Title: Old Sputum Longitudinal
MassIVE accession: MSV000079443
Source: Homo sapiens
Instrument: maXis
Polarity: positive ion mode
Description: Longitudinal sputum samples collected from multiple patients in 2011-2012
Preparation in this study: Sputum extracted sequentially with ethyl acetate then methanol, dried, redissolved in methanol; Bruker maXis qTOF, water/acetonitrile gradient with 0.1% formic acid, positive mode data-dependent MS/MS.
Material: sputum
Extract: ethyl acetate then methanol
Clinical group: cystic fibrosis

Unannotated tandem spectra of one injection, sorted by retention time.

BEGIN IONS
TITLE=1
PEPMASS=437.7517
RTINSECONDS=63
127.0798 100
155.0767 91
126.0473 88
351.1199 53
435.1620 51
406.7032 50
334.1075 49
397.6900 49
157.0844 48
288.8081 48
252.1322 47
145.0457 46
358.7060 46
312.6828 45
386.1577 45
199.1056 44
253.1105 44
253.1834 44
361.2105 44
175.0853 43
280.1273 42
283.1833 41
186.1201 40
231.0996 40
312.1663 40
364.1602 39
126.9687 38
129.0832 38
120.1160 37
340.0212 37
380.2244 37
154.8630 35
229.1288 35
367.1657 34
382.1141 34
129.0419 33
END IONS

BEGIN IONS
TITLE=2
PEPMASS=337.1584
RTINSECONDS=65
120.0739 100
164.0805 48
157.1019 47
140.9559 45
177.0919 45
333.8241 45
281.1273 43
230.1419 42
282.0655 41
239.1441 40
132.0768 38
69.0575 37
100.1222 37
133.0527 37
162.0784 37
187.0971 37
139.0444 36
196.1493 36
320.1288 34
224.9081 33
180.1017 31
246.1075 30
242.1905 26
196.0546 25
328.1198 24
332.2374 24
130.0428 24
175.2170 24
187.8653 18
END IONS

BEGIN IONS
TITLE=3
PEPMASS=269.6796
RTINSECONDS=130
110.0642 100
213.1282 43
125.0792 42
126.0825 38
235.0423 36
142.0898 35
253.1203 34
191.1026 34
112.0801 33
196.1133 33
157.1020 32
201.0646 32
174.0865 31
209.0846 31
191.1714 30
192.1216 30
252.1400 30
130.0565 29
133.0941 29
171.0000 28
174.9038 28
260.1191 27
140.0739 26
87.0028 25
95.0031 25
128.0517 25
217.1031 25
95.0769 24
115.0805 24
119.0413 24
236.1172 24
218.1538 24
256.0536 24
93.0353 23
123.0470 23
257.1627 22
END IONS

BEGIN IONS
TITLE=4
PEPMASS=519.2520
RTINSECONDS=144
294.1773 100
243.1297 57
431.6829 52
438.1305 45
295.2031 44
489.3303 44
500.2790 42
203.0951 42
237.1301 41
289.0956 41
203.1490 40
375.2230 40
379.1720 39
265.1520 38
388.1348 38
399.1197 38
453.9752 38
147.1008 37
213.0835 37
254.0928 37
459.7671 37
407.2211 36
249.0878 35
442.4847 35
261.1339 35
85.1090 34
183.1072 34
241.0782 34
471.2581 34
262.1187 33
132.1008 33
373.1986 33
517.3182 33
294.2092 32
334.0895 32
384.0418 32
END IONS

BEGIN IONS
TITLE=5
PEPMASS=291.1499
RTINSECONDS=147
200.1035 100
245.0972 88
261.0929 87
156.0709 74
230.1113 68
275.1123 66
116.0621 63
276.1143 57
257.0980 52
112.0779 37
136.0771 37
259.0726 37
206.0688 36
145.0600 35
192.1131 35
229.1063 34
123.0605 33
147.0654 33
177.0944 33
203.0922 33
165.0707 32
231.1100 32
235.1183 32
169.0023 31
239.1471 31
201.1155 30
115.0792 30
129.9633 30
278.0400 30
97.0443 29
247.1134 29
48.9625 28
130.0972 28
142.0184 28
187.0834 28
124.0642 27
END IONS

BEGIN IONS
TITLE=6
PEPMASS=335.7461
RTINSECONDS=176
159.1044 100
129.0949 74
143.1105 69
132.0951 63
280.1939 53
104.0541 51
279.1975 50
224.1091 48
297.1649 47
297.3124 47
193.1293 45
213.8872 45
214.1440 45
245.1844 44
156.0885 44
188.0713 44
214.8718 44
310.2004 44
148.0709 43
259.1058 43
96.0571 42
223.1570 42
230.1049 42
239.1317 42
132.0745 41
166.0410 41
244.0641 41
295.2132 41
52.9054 40
120.0718 40
145.0552 40
147.1078 40
188.1162 40
211.0683 40
226.1689 40
116.0621 40
END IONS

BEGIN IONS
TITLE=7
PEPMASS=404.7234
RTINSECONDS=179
166.0816 100
120.0754 85
129.0964 78
136.0672 70
182.0769 59
165.0470 59
193.0952 54
253.1176 52
384.1808 50
102.0457 43
370.2360 42
113.0595 39
241.0749 39
155.0428 38
167.0731 38
227.1033 37
110.0628 36
315.1569 34
289.1563 33
226.1134 31
245.7922 30
143.1196 29
318.0636 29
351.6717 28
217.0780 26
337.1253 25
155.1106 25
288.0477 25
184.1154 24
283.0920 24
354.6891 24
129.0553 24
174.1297 24
292.1377 24
254.1180 23
290.1184 23
END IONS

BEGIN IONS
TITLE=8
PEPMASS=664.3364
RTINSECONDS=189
286.1760 100
605.0113 54
242.1418 53
276.8702 50
534.2239 49
662.3868 48
548.2136 47
662.2550 47
533.2725 46
662.3528 45
286.1342 44
132.1019 43
419.1956 43
648.2886 43
234.1492 42
435.1869 42
590.6660 42
203.0955 41
353.1509 41
353.1808 41
649.5614 41
199.0635 40
244.1326 40
401.1732 40
525.2331 40
279.1193 39
346.2162 39
455.7529 39
547.2471 39
508.1324 38
523.2538 38
571.2460 38
355.1803 37
477.2500 37
661.2909 37
243.1283 37
END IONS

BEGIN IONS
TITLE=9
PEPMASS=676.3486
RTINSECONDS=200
263.1340 100
185.1201 49
157.1275 46
414.1948 45
378.1647 31
230.0698 29
264.1378 29
299.1650 23
327.1183 21
136.0739 19
245.0690 19
544.2256 18
415.2029 14
185.0912 14
545.2346 14
202.0795 13
605.8186 13
328.1284 13
626.3261 12
633.7469 12
261.1462 12
566.8835 12
118.0792 12
145.0983 12
441.2547 12
284.7279 12
353.1319 12
356.2231 12
504.2780 12
515.7125 12
533.9109 12
215.1168 11
263.0856 11
397.2098 11
538.2179 11
279.1058 11
END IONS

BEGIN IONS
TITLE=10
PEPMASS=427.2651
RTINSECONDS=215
197.1232 100
141.0953 76
157.1269 64
203.1338 59
375.3656 57
309.6786 53
209.0758 51
136.0715 46
398.1902 45
132.0947 45
158.1295 43
231.0633 43
335.1412 43
375.1459 43
359.0793 42
209.1276 41
359.2301 41
197.1537 40
281.1506 40
358.2051 40
322.1538 39
157.0595 38
167.0475 38
186.0671 38
215.1257 38
204.1285 36
229.1017 36
311.1824 36
199.9713 35
226.0314 35
226.1122 35
368.0279 35
110.0629 34
323.2511 34
98.0151 34
120.0691 32
END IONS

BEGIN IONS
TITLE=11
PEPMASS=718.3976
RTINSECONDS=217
343.1567 100
263.1354 84
428.2478 43
315.1625 32
229.1485 31
456.2433 24
264.1344 22
278.1061 20
250.1282 20
715.3785 20
687.0781 18
671.5532 17
132.0996 16
623.7997 16
627.2828 16
441.2007 15
325.1675 15
412.1620 15
361.1368 15
118.0793 14
244.1263 14
376.2238 14
437.1897 14
546.9585 14
75.9685 14
497.2751 14
265.1422 14
602.2007 14
242.1471 14
279.1090 14
573.6970 14
127.0808 13
200.0950 13
213.1488 13
246.1355 13
329.0718 13
END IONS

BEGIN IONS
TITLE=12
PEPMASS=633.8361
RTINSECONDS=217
632.3257 100
471.2407 83
175.0616 82
203.1263 78
173.1257 77
570.8033 77
386.7405 73
540.9819 68
200.1288 67
314.0951 66
486.2762 66
480.1665 65
587.6141 65
444.1392 63
230.1429 62
288.1424 62
397.2277 62
319.1896 61
442.7315 61
498.2561 61
523.7727 61
249.1160 60
297.1855 60
497.7544 60
553.6231 60
360.1507 59
630.3311 59
342.1266 58
402.2498 58
630.7907 58
371.1833 57
587.0981 57
147.8265 56
269.9977 56
480.2275 55
566.7701 55
END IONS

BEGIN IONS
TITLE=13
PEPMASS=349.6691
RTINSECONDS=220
263.1373 100
319.0955 98
128.1213 92
110.0648 86
300.1321 86
213.1981 82
112.9939 80
305.1575 80
120.0745 78
240.0278 78
254.0450 78
271.1856 77
260.1219 72
229.1226 71
301.0874 69
147.0340 68
327.1304 68
137.0758 66
267.1707 66
293.9428 66
166.0845 63
309.1339 63
320.1534 63
326.6507 63
254.1624 62
332.1247 58
159.0705 57
197.1200 57
236.9644 57
END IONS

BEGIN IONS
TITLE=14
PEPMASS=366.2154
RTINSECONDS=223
215.1358 100
242.1403 75
143.1095 54
299.1709 52
171.1039 49
352.7547 44
251.0384 40
238.7443 38
248.1313 35
259.1798 35
270.1286 35
301.2085 35
364.3577 35
119.0890 34
230.9151 34
118.0760 34
280.0807 33
361.2250 33
129.0034 32
328.1701 32
324.1853 31
120.0741 30
184.1290 30
122.0843 30
302.1346 30
303.1453 30
320.1180 30
82.9242 29
242.1843 29
216.1395 29
129.0554 28
245.1159 28
347.1728 28
353.1958 28
231.1092 26
300.2287 26
END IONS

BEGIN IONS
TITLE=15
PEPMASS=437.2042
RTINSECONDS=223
127.0830 100
104.0481 72
143.1160 71
249.1069 68
155.0388 65
159.0856 65
187.0774 59
172.1022 58
183.1417 57
226.1091 57
132.0745 56
280.8705 54
103.0459 53
241.9273 51
385.1497 50
263.0890 49
303.1141 49
243.0954 48
269.1779 48
283.1323 48
244.1104 48
261.0792 47
326.1909 47
366.7846 47
121.0861 46
365.2393 45
120.0767 44
254.0801 44
287.1470 44
296.1849 44
166.0795 43
188.1408 43
251.9218 43
302.1527 43
232.0836 42
426.2066 42
END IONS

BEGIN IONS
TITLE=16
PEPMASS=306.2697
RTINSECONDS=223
244.2218 100
132.0947 56
200.1980 51
146.1100 46
156.1695 34
136.9991 26
162.0226 23
102.0827 21
193.1100 20
245.2291 20
245.1183 18
248.0150 18
96.0707 18
145.8639 18
157.0894 18
158.1835 18
260.1895 17
201.1967 16
182.1821 15
147.1185 14
176.1267 13
121.0949 12
88.0657 10
269.1844 9
180.0349 9
END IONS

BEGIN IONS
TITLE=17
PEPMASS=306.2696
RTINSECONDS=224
200.1945 100
244.2239 90
132.0942 45
245.2237 34
112.0463 24
129.0984 22
201.1996 21
230.2626 18
102.0827 18
244.1823 18
134.0989 18
146.1143 18
224.9260 17
301.8511 17
236.1140 16
156.1706 16
302.2591 16
113.0532 15
174.0338 15
201.0080 15
254.0515 15
266.7938 15
218.2095 14
258.1077 14
247.1416 9
END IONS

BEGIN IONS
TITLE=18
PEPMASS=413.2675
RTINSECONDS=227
119.0781 100
199.1772 44
369.2021 36
227.1684 33
228.1703 33
135.0739 32
196.9387 29
237.0566 28
238.0931 26
256.7989 26
181.1633 26
344.2091 26
411.6656 26
183.1476 25
220.0857 25
301.1341 25
398.1942 25
95.0186 24
285.1245 24
385.7514 24
411.2177 24
197.1258 24
243.1437 24
120.0790 23
371.3714 23
187.0672 21
257.1210 21
298.1399 21
115.0484 21
234.2650 21
396.2631 21
402.3098 20
208.0730 20
228.1301 19
367.1926 19
374.2448 19
END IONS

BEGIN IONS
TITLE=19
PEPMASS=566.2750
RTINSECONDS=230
159.0856 100
187.1055 51
215.1330 47
132.0721 40
335.1329 39
352.1553 38
51.0093 33
171.1090 33
260.1372 32
310.1828 32
185.0912 31
270.0728 30
165.0962 29
223.0856 29
312.1411 29
476.6806 29
136.0691 29
245.1220 29
342.2110 29
548.2572 29
563.7662 28
161.0843 28
546.2559 28
318.1559 27
475.2179 27
289.0075 27
444.7010 27
550.2855 27
249.0437 26
130.0654 26
158.8322 26
242.1810 26
282.1454 26
336.1397 26
129.0983 25
464.7243 25
END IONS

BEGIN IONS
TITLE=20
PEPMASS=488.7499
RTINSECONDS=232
120.0719 100
256.0948 99
229.1483 95
338.1895 95
205.0962 84
300.0806 79
445.7258 75
249.1256 74
358.2204 74
157.0546 70
379.6898 70
207.0956 69
220.9366 69
265.1516 69
415.7325 69
304.1578 67
310.1551 67
200.1233 66
259.0900 64
284.1377 64
185.0480 62
233.1731 62
250.1158 62
217.1294 61
230.7853 61
255.0643 61
165.0453 60
337.1184 60
368.1464 60
203.1292 59
231.1537 59
246.1170 59
245.1815 58
405.8934 56
481.6939 56
174.1258 55
END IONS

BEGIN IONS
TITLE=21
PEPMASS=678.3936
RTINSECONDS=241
437.1945 100
540.2421 100
215.1347 96
540.2913 86
588.3138 71
468.3000 63
136.0692 62
242.1503 62
539.2980 62
75.0815 61
522.7808 61
247.7207 58
226.0883 56
439.2598 56
118.0772 54
572.2395 54
415.2093 52
488.2879 52
566.2732 52
187.1352 51
104.0441 49
279.1667 49
439.3057 49
502.3058 49
147.0921 48
396.0889 48
531.7852 48
564.7971 48
428.2382 47
567.8224 47
629.3378 47
652.2570 47
138.1099 46
197.1873 46
265.1488 46
280.1674 45
END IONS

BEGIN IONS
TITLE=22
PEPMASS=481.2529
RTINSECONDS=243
244.1025 100
212.1013 50
406.2014 49
481.2542 46
228.1268 44
170.0539 43
479.2466 41
187.1295 41
337.2164 41
427.2048 41
478.2671 41
435.1740 40
132.0972 39
437.1310 39
438.1882 39
213.1486 38
356.1967 38
443.2629 38
229.1526 36
279.1157 35
104.0439 34
385.1025 34
173.1476 34
330.1659 34
183.1635 33
204.9079 33
360.1688 33
132.0766 32
199.1756 32
455.2132 32
276.1289 31
407.6985 31
456.2495 31
457.1722 31
159.0855 31
341.1386 31
END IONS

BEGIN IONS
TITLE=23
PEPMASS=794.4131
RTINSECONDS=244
279.1306 100
229.1487 36
568.2439 26
569.2490 17
667.5731 16
437.1908 16
653.7458 13
571.2925 13
438.2027 13
705.9374 12
722.8257 12
255.1370 12
226.9444 12
573.3016 11
668.2878 11
201.1742 10
230.1535 10
242.9215 10
295.1583 10
574.2589 10
649.7282 10
315.0017 9
553.3231 9
564.3047 9
573.2556 9
707.9581 9
554.2574 9
686.3528 9
459.2036 9
514.9265 9
572.2706 9
592.2719 9
716.2030 9
463.2628 8
620.2811 8
220.0588 8
END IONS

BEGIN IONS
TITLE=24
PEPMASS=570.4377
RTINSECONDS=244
227.1713 100
185.1581 48
228.1734 36
471.1971 28
226.9444 26
199.1747 26
326.2408 23
437.1878 20
185.1236 19
484.2203 19
124.9366 19
328.7648 19
340.2531 19
213.1565 19
468.7990 18
201.1209 17
215.1401 17
394.3283 17
255.1306 17
342.2559 17
121.0794 16
550.2806 16
278.6971 16
186.1700 15
263.1017 15
310.1231 15
449.2478 15
150.0651 15
144.0743 14
295.0934 14
324.3534 14
246.9319 14
464.6984 14
478.7590 14
159.0805 14
198.0737 14
END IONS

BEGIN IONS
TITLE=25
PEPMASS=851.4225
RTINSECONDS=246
437.1895 100
438.1916 44
230.0665 20
366.6515 20
284.1947 19
807.9908 18
356.2273 17
848.1351 17
269.1551 17
288.9333 17
331.1722 16
365.1026 16
84.0386 16
236.0865 16
575.9439 16
624.2125 16
606.2357 15
410.2782 14
129.9793 14
435.2079 14
287.1201 14
668.3351 14
296.1645 13
587.2865 13
366.1411 13
436.1298 13
732.0454 13
791.4416 13
689.3854 13
441.2678 13
728.2500 13
203.1008 12
439.2140 12
615.3171 12
612.8126 11
686.3799 11
END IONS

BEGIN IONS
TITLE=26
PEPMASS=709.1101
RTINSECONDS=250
437.1923 100
438.1945 58
632.3214 22
243.1050 19
498.2567 18
651.9171 18
433.7733 18
707.2822 18
274.1230 17
658.1496 17
272.1535 17
455.3034 17
438.0809 17
218.1362 17
279.1695 16
342.1822 16
107.9586 16
200.9490 16
296.2503 16
424.2091 16
542.1957 16
608.7320 16
619.8761 16
457.2668 15
633.8489 15
706.5046 15
438.2266 15
474.2433 15
486.2022 15
495.2635 15
614.7057 15
494.2059 15
665.1606 15
230.1632 14
455.2737 14
453.1663 14
END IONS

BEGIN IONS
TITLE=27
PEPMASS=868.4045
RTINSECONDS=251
453.1640 100
454.1750 33
455.1671 25
700.1412 20
438.1432 19
454.1649 16
472.2480 16
199.1704 16
641.3737 16
726.6620 16
656.5376 15
854.1312 15
606.2653 15
702.4173 15
711.2347 14
421.2883 14
640.2355 14
456.0550 14
254.1786 13
290.1150 13
705.3309 13
460.2709 12
765.7507 12
799.6967 12
373.0797 12
381.1855 12
456.1660 12
698.1002 12
575.3237 12
697.8058 12
520.2277 11
493.2332 11
521.2310 11
415.2339 10
674.7128 10
694.8187 10
END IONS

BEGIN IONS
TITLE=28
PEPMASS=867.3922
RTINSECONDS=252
453.1677 100
454.1640 37
437.1895 33
452.9632 25
455.1709 23
639.9741 21
734.8588 20
621.3534 20
393.2278 19
243.1299 19
262.0159 18
274.1034 18
430.1429 18
457.2670 18
593.8093 18
267.1323 18
373.1991 17
598.3168 17
336.1988 16
631.0167 16
737.2824 16
185.1241 16
326.1914 15
568.8049 15
577.1102 14
290.1490 14
865.5018 14
560.3148 13
454.2005 13
638.3143 13
655.8245 13
759.4934 13
175.0303 12
652.9388 12
391.2183 12
455.2127 12
END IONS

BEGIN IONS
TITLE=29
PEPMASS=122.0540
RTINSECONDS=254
106.0568 100
47.3114 40
107.0611 32
68.6926 21
END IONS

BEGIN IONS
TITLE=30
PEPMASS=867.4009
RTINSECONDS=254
453.1645 100
454.1689 35
710.2902 22
620.2522 20
631.2908 19
674.7693 18
317.2307 17
192.0719 16
484.2648 15
689.8138 15
454.8531 15
426.1903 14
756.3322 14
341.2294 14
349.8425 13
400.6833 13
437.1881 13
853.4216 13
243.1265 13
455.7361 13
824.8600 13
381.1737 12
571.7689 12
593.0767 12
403.1882 12
438.1888 12
323.7060 12
107.9606 11
431.7284 11
719.2847 11
569.3500 11
602.2938 11
187.1407 11
455.1654 11
515.2388 11
646.8821 10
END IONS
